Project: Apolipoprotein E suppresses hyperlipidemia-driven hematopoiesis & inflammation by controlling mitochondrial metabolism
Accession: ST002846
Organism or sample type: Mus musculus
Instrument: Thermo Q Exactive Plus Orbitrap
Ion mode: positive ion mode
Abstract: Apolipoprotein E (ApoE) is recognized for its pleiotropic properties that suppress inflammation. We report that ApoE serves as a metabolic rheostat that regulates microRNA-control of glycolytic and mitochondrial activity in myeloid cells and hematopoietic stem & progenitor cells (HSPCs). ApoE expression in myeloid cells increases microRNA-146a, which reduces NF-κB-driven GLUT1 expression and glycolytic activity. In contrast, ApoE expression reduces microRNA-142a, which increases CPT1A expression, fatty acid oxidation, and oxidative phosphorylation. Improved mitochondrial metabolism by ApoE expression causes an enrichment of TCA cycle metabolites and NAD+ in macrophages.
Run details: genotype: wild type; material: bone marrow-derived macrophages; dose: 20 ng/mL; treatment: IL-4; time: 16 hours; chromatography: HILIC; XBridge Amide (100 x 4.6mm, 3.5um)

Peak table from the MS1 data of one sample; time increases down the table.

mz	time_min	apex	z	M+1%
250.9494	11.63	1.0e5	-	-
215.1003	11.63	8.9e4	-	-
180.9873	11.63	8.8e4	-	-
210.0526	11.63	8.0e4	-	-
220.9097	11.63	8.0e4	-	-
186.9594	11.63	7.7e4	-	-
293.0719	11.66	1.2e6	1	14
397.0568	11.66	2.8e5	-	-
479.0599	11.66	1.9e5	-	-
184.0946	11.66	8.6e4	-	-
269.1618	11.66	6.8e4	-	-
271.0900	11.69	1.4e6	1	10
315.0536	11.69	7.7e5	1	12
105.0385	11.69	2.1e5	-	-
367.1086	11.69	1.2e5	-	-
187.0933	11.69	1.1e5	-	-
309.0455	11.69	1.0e5	-	-
64.0218	11.69	9.5e4	-	-
452.9981	11.69	6.7e4	-	-
373.0119	11.69	6.6e4	-	-
164.9771	11.69	6.6e4	-	-
348.0700	11.72	1.3e6	-	-
260.0530	11.72	8.8e5	-	-
370.0519	11.72	6.6e5	1	11
282.0349	11.72	5.9e5	-	-
392.0339	11.72	3.7e5	-	-
304.0167	11.72	3.4e5	-	-
106.9716	11.72	3.2e5	-	-
329.0070	11.72	3.1e5	-	-
242.9618	11.72	2.3e5	-	-
308.9334	11.72	2.1e5	-	-
325.9986	11.72	1.7e5	-	-
202.9435	11.72	1.6e5	-	-
220.0815	11.72	1.4e5	-	-
288.9918	11.72	1.4e5	-	-
304.0078	11.72	9.7e4	-	-
178.9250	11.72	9.4e4	-	-
84.0570	11.72	9.3e4	-	-
474.0369	11.72	9.2e4	-	-
262.9817	11.74	7.0e5	-	-
344.9843	11.74	6.1e5	-	-
247.0040	11.74	5.6e5	1	13
323.1446	11.74	4.9e5	-	-
218.9432	11.74	3.0e5	-	-
426.9872	11.74	2.9e5	-	-
350.0931	11.74	2.7e5	-	-
345.1265	11.74	2.6e5	-	-
367.0461	11.74	1.3e5	-	-
370.9950	11.74	1.3e5	-	-
342.9306	11.74	9.5e4	-	-
210.9565	11.74	7.3e4	-	-
241.0794	11.77	1.2e6	1	8
306.1293	11.77	9.5e5	1	14
263.0615	11.77	6.4e5	-	-
328.1112	11.77	5.2e5	1	14
285.0433	11.77	4.1e5	-	-
372.0750	11.77	1.9e5	-	-
216.9695	11.77	1.3e5	-	-
268.9153	11.77	1.2e5	-	-
146.0141	11.77	1.0e5	-	-
268.1884	11.77	9.3e4	-	-
286.9517	11.77	5.4e4	-	-
96.9218	11.80	4.5e5	-	-
194.9874	11.80	1.8e5	-	-
112.8957	11.80	1.7e5	-	-
266.1598	11.80	1.5e5	-	-
98.9188	11.80	1.2e5	-	-
127.0727	11.80	1.1e5	-	-
266.1192	11.80	9.5e4	-	-
122.9455	11.80	6.2e4	-	-
260.0743	11.80	5.8e4	-	-
220.9415	11.80	5.7e4	-	-
227.1138	11.83	1.1e6	1	9
249.0959	11.83	4.5e5	-	-
271.0779	11.83	1.6e5	-	-
412.1129	11.83	9.1e4	-	-
484.9603	11.83	6.6e4	-	-
360.9580	11.83	6.3e4	-	-
282.0559	11.83	6.1e4	-	-
185.0921	11.83	5.6e4	-	-
99.0553	11.83	5.5e4	-	-
156.9485	11.86	1.3e6	-	-
353.0927	11.86	8.2e5	1	13
320.9543	11.86	2.8e5	-	-
442.1467	11.86	2.7e5	-	-
238.0922	11.86	2.3e5	-	-
435.0962	11.86	2.1e5	-	-
495.1017	11.86	1.8e5	-	-
402.9571	11.86	1.7e5	-	-
464.1287	11.86	1.6e5	-	-
298.9875	11.86	1.5e5	-	-
298.9724	11.86	1.5e5	-	-
186.0764	11.86	1.2e5	-	-
517.0827	11.86	1.1e5	-	-
194.0325	11.86	9.9e4	-	-
196.9409	11.86	9.4e4	-	-
64.0216	11.86	7.1e4	-	-
517.0999	11.86	6.4e4	-	-
278.9441	11.86	5.8e4	-	-
473.1196	11.88	5.4e5	1	18
